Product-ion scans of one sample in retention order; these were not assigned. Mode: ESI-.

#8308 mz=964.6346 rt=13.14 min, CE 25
Peak|Product m/z|RA
1|112.9849|100
2|174.9566|11
3|180.9732|10
4|799.9873|6
5|90.9178|5
6|199.2001|5

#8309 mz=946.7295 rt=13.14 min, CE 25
Peak|Product m/z|RA
1|89.0237|100
2|101.0236|75
3|946.7250|71
4|119.0342|52
5|113.0238|49
6|179.0563|46
7|327.2353|44
8|622.6203|40
9|886.6798|29
10|161.0445|28
11|784.6744|20
12|143.0348|18
13|283.2455|15
14|426.8527|13
15|97.0287|12
16|448.2536|11
17|416.3665|11
18|194.1464|10
19|122.0443|9
20|80.0042|9

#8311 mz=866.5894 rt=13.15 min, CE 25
Peak|Product m/z|RA
1|281.2499|100
2|337.3120|55
3|798.6050|51
4|253.2174|15
5|309.2809|10
6|202.9869|9
7|281.2183|9
8|118.9656|8
9|335.2947|8
10|82.9533|8
11|810.3455|7
12|136.8413|7
13|579.5847|6
14|199.8041|5
15|104.8933|5
16|178.8660|5
17|142.9666|5

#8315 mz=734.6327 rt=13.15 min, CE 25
Peak|Product m/z|RA
1|89.0236|100

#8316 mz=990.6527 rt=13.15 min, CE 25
Peak|Product m/z|RA
1|112.9850|100
2|174.9558|53
3|180.9733|11
4|146.9611|10
5|301.9490|8
6|381.6850|6
7|403.2263|5
8|323.9534|5
9|96.0900|4

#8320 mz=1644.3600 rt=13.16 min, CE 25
Peak|Product m/z|RA
1|799.6749|100
2|800.6788|93
3|773.6589|24
4|774.6613|19
5|168.0425|16
6|78.9581|8
7|145.2329|8
8|379.6961|8
9|91.1003|7
10|159.4313|7
11|175.5782|7
12|223.6502|6
13|361.6611|6

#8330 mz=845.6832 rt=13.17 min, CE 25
Peak|Product m/z|RA
1|785.6555|100
2|168.0428|17
3|309.2815|7
4|337.3134|7
5|78.9581|7
6|338.3170|6
7|310.2852|5
8|758.5837|5

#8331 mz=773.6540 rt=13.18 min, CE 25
Peak|Product m/z|RA
1|773.6600|100
2|168.0428|35
3|281.2495|23
4|282.2528|16
5|78.9581|13
6|253.2180|8
7|309.2805|7
8|311.2968|6
9|312.2998|6
10|310.2845|6
11|126.9044|6
12|254.2215|5
13|283.2643|2
14|284.2698|2
15|339.3295|2
16|337.3122|2
17|340.3304|2
18|140.0114|1

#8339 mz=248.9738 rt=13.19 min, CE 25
Peak|Product m/z|RA
1|248.9739|100
2|112.9849|16
3|180.9114|1

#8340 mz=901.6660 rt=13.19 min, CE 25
Peak|Product m/z|RA
1|112.9849|100
2|773.6534|9

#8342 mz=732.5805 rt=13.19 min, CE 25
Peak|Product m/z|RA
1|112.9849|100
2|87.0079|15
3|255.2345|12
4|420.0206|5
5|732.5701|4

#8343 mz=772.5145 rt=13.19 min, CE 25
Peak|Product m/z|RA
1|281.2495|100
2|253.2180|40
3|309.2809|38
4|311.2968|30
5|126.9044|19
6|283.2652|14
7|339.3282|12
8|337.3128|7
9|508.3420|5
10|168.0433|4
11|196.0378|4

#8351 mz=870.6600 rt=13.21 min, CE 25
Peak|Product m/z|RA
1|337.3128|100
2|281.2494|100
3|810.6414|88
4|305.2491|84
5|811.6741|83
6|365.3457|39
7|783.5897|39
8|152.9951|33
9|87.0078|32
10|501.3362|24
11|309.2805|21
12|168.0424|21
13|78.9581|19
14|367.3599|16
15|363.3281|15
16|519.3486|15
17|503.3564|12
18|112.9858|10
19|419.8784|9
20|170.0230|7

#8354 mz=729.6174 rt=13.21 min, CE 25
Peak|Product m/z|RA
1|281.2500|100
2|282.2529|77
3|84.0084|27
4|78.9581|15
5|309.2813|11
6|181.8174|10
7|137.0809|8
8|389.9754|8

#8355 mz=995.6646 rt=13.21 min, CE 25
Peak|Product m/z|RA
1|112.9848|100
2|799.6776|12
3|959.7451|8
4|180.9726|8
5|89.0235|8
6|217.7797|6
7|291.2896|5
8|375.7234|5
9|281.2130|5

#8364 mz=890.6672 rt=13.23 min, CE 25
Peak|Product m/z|RA
1|327.2341|100
2|303.2350|53
3|283.2436|36
4|830.6475|33
5|339.3260|21
6|822.6033|15
7|301.9499|7
8|502.4068|7
9|860.9523|5
10|355.7116|5
11|229.1973|5
12|177.2256|5
13|85.9121|4

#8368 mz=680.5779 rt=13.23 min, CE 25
Peak|Product m/z|RA
1|150.8066|100
2|77.2562|90
3|114.5089|85
4|78.5379|82
5|79.7896|78
6|164.3187|78

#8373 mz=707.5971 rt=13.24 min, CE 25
Peak|Product m/z|RA
1|301.9481|100
2|545.0095|46
3|128.8591|45
4|481.8803|41

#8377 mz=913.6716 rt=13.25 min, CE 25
Peak|Product m/z|RA
1|112.9849|100
2|785.6615|8

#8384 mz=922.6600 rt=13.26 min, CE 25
Peak|Product m/z|RA
1|112.9849|100
2|862.6764|10
3|357.2801|5

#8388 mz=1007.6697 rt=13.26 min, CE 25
Peak|Product m/z|RA
1|112.9849|100
2|961.7352|15
3|180.9736|10
4|811.6737|10
5|89.0238|9

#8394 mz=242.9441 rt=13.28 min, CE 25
Peak|Product m/z|RA
1|174.9559|100
2|146.9608|25

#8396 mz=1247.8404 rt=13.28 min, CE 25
Peak|Product m/z|RA
1|1201.8230|100
2|242.9439|42
3|301.9519|41
4|174.9554|41
5|101.0234|34
6|89.0237|30
7|119.0346|29
8|639.2354|25
9|947.1329|22
10|98.1049|20

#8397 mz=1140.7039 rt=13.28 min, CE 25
Peak|Product m/z|RA
1|112.9849|100
2|180.9730|19
3|958.7326|19
4|419.1606|12
5|424.1769|9
6|190.1896|9
7|121.1158|9
8|269.1421|9
9|171.8284|8
10|133.1086|8

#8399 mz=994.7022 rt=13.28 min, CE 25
Peak|Product m/z|RA
1|112.9850|100
2|958.7092|58
3|994.6939|38
4|89.0235|27
5|101.0235|21
6|179.0561|18
7|217.7808|13
8|520.8868|13
9|179.1303|12

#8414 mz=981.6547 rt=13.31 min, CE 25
Peak|Product m/z|RA
1|112.9849|100
2|180.9730|11
3|785.6548|11

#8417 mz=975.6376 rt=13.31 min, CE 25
Peak|Product m/z|RA
1|174.9559|100
2|146.9609|23

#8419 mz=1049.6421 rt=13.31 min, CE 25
Peak|Product m/z|RA
1|112.9849|100
2|180.9729|11
3|248.9611|7

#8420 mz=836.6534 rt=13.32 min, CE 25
Peak|Product m/z|RA
1|786.6599|100
2|321.2805|35
3|168.0431|19
4|768.6027|16
5|335.2957|16
6|78.9582|13
7|363.3287|13
8|281.2501|9
9|776.6695|8
10|303.2353|8
11|464.3136|5
12|305.2504|5
13|337.3166|4

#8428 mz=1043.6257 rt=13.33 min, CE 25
Peak|Product m/z|RA
1|174.9558|100
2|242.9438|13
3|146.9606|9

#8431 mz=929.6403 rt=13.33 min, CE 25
Peak|Product m/z|RA
1|785.6601|100
2|128.9593|35
3|112.9851|27
4|102.9560|25
5|782.3433|12
6|744.4893|11
7|177.2009|11
8|396.8971|11

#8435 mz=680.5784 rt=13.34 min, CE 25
Peak|Product m/z|RA
1|406.7256|100
2|332.3171|99
3|135.1648|99

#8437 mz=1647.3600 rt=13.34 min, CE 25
Peak|Product m/z|RA
1|785.6569|100
2|786.6606|95
3|168.0428|13
4|78.9583|9
5|787.6641|5

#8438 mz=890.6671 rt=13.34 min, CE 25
Peak|Product m/z|RA
1|327.2346|100
2|283.2440|45
3|830.6495|28
4|89.0235|16
5|303.2346|15
6|786.6639|15
7|301.9453|10
8|648.2096|8

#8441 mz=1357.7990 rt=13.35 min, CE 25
Peak|Product m/z|RA
1|1175.8224|100
2|112.9848|74
3|794.9139|50
4|644.4780|47
5|505.7578|47

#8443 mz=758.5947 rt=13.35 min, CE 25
Peak|Product m/z|RA
1|112.9848|100
2|255.2331|38
3|281.2490|37
4|230.0864|7
5|217.7720|7
6|196.8803|7
7|100.0805|7

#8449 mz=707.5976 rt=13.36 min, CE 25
Peak|Product m/z|RA
1|207.6286|100
2|140.2219|84
3|225.2527|76
4|141.0948|68
5|137.2657|66

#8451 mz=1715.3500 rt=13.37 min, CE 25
Peak|Product m/z|RA
1|112.9849|100
2|785.6546|25
3|786.6614|16
4|1178.8802|5
5|282.4462|5
6|177.3979|4
7|264.4987|4
8|138.3403|4

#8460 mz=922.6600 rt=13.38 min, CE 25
Peak|Product m/z|RA
1|112.9849|100
2|862.6728|22
3|303.2347|19
4|369.6606|6
5|531.9973|6
6|357.2856|6
7|123.9611|5

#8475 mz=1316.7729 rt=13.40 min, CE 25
Peak|Product m/z|RA
1|112.9849|100
2|1134.7936|41
3|179.0554|30
4|89.0234|22
5|101.0236|19
6|810.6788|18
7|161.0442|16
8|180.9721|11
9|1156.7670|11
10|648.6279|10
11|280.9932|9
12|251.1252|9
13|143.0341|9
14|256.7173|8
15|226.7360|8
16|367.0195|8

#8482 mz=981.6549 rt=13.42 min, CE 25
Peak|Product m/z|RA
1|112.9849|100
2|180.9732|12
3|785.6588|9

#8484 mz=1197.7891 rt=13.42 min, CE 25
Peak|Product m/z|RA
1|301.8977|100
2|1197.7882|90
3|295.9501|80
4|113.0234|66
5|361.4149|66
6|649.5823|66
7|161.0449|63
8|511.0147|63
9|350.3692|59
10|143.0346|55
11|254.2503|53

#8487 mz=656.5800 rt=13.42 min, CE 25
Peak|Product m/z|RA
1|339.5327|100
2|111.4249|89
3|135.3252|86
4|108.8046|86

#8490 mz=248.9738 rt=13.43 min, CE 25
Peak|Product m/z|RA
1|248.9739|100
2|112.9849|17
3|180.9120|1

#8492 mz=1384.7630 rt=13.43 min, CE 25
Peak|Product m/z|RA
1|112.9847|100
2|301.9046|21
3|1156.7628|15
4|1134.7882|11
5|485.8214|11
6|440.7808|11
7|745.8257|10
8|305.2864|10

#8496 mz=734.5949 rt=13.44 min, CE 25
Peak|Product m/z|RA
1|112.9849|100
2|89.0236|43
3|526.7458|8
4|171.1159|8
5|705.0313|7
6|499.8281|7

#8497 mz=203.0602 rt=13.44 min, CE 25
Peak|Product m/z|RA
1|161.0129|100
2|203.0599|19
3|114.9381|16
4|118.9659|11
5|160.8928|9
6|158.8936|6
7|116.9278|6
8|115.9204|5
9|156.9984|5
10|144.9224|4

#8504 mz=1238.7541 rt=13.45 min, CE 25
Peak|Product m/z|RA
1|102.9560|100
2|1134.7865|12
3|161.0454|11
4|1192.7299|11
5|615.9354|7
6|1113.0614|7
7|492.6865|7
8|104.1224|7
9|364.3038|6

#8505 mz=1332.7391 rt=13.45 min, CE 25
Peak|Product m/z|RA
1|1172.7347|100
2|1134.7876|52
3|387.8780|30
4|419.6872|29
5|427.8867|28
6|451.0171|26
7|684.4977|26

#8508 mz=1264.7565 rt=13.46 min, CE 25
Peak|Product m/z|RA
1|1172.7466|100
2|1134.7979|60
3|126.9041|58
4|179.0560|40
5|161.0469|28
6|421.0669|24
7|848.6326|23
8|89.0236|21
9|221.0676|20
10|830.6292|18
11|113.0237|17
12|675.6478|15
13|263.0797|14
14|143.0359|14
15|128.0345|14
16|101.0234|13
17|110.9936|13
18|119.0341|12
19|115.8595|12
20|129.0549|11

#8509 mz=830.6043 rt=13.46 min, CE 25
Peak|Product m/z|RA
1|281.2500|100
2|622.6154|92
3|784.6714|74
4|89.0237|53
5|327.2348|45
6|101.0234|41
7|119.0347|28
8|770.5798|23
9|113.0239|20
10|283.2446|18
11|179.0565|13
12|830.6126|13
13|520.3781|12
14|769.8688|7
15|401.6758|6

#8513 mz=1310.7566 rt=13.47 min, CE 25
Peak|Product m/z|RA
1|1172.7344|100
2|301.9477|34
3|714.8614|24
4|497.9965|17
5|306.0856|17
6|155.8521|16
7|103.9484|16
8|178.0237|15

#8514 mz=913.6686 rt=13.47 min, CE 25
Peak|Product m/z|RA
1|112.9849|100
2|785.6570|9

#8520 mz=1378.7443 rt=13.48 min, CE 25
Peak|Product m/z|RA
1|430.1783|100
2|480.7668|94
3|280.7984|85
4|255.2267|82

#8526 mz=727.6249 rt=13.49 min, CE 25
Peak|Product m/z|RA
1|281.2492|100
2|282.2537|32
3|87.0995|25
4|127.2256|24

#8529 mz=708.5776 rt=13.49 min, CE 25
Peak|Product m/z|RA
1|112.9848|100
2|416.6794|7
3|307.9450|7
4|595.8169|7
5|89.0233|7
6|268.0887|7
7|260.1510|6

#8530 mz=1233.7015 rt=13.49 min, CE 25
Peak|Product m/z|RA
1|96.9593|100
2|1187.7036|42
3|96.9688|27
4|437.0957|13
5|255.7397|12
6|78.9580|12
7|398.7686|10
8|422.8584|10
9|132.1707|10

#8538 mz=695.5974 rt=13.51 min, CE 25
Peak|Product m/z|RA
1|558.7424|100
2|177.0164|96
3|114.0106|87

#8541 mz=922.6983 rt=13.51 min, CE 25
Peak|Product m/z|RA
1|329.2498|100
2|862.6703|54
3|303.2339|35
4|112.9848|19
5|550.4294|10
6|862.8412|5
7|419.6607|4

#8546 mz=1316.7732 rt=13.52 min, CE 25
Peak|Product m/z|RA
1|112.9848|100
2|1134.7933|47
3|179.0556|24
4|89.0236|18
5|161.0447|15
6|101.0236|15
7|180.9736|14
8|221.0677|14
9|143.0350|13
10|1156.7682|12
11|113.0241|10
12|810.6899|8
13|243.0494|6
14|1135.7881|5
15|405.1042|5
16|119.0348|5
17|648.6359|4
18|972.7508|4
19|814.6688|4

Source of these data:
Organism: Homo sapiens
Instrument: ABI Sciex 6600 TripleTOF
Study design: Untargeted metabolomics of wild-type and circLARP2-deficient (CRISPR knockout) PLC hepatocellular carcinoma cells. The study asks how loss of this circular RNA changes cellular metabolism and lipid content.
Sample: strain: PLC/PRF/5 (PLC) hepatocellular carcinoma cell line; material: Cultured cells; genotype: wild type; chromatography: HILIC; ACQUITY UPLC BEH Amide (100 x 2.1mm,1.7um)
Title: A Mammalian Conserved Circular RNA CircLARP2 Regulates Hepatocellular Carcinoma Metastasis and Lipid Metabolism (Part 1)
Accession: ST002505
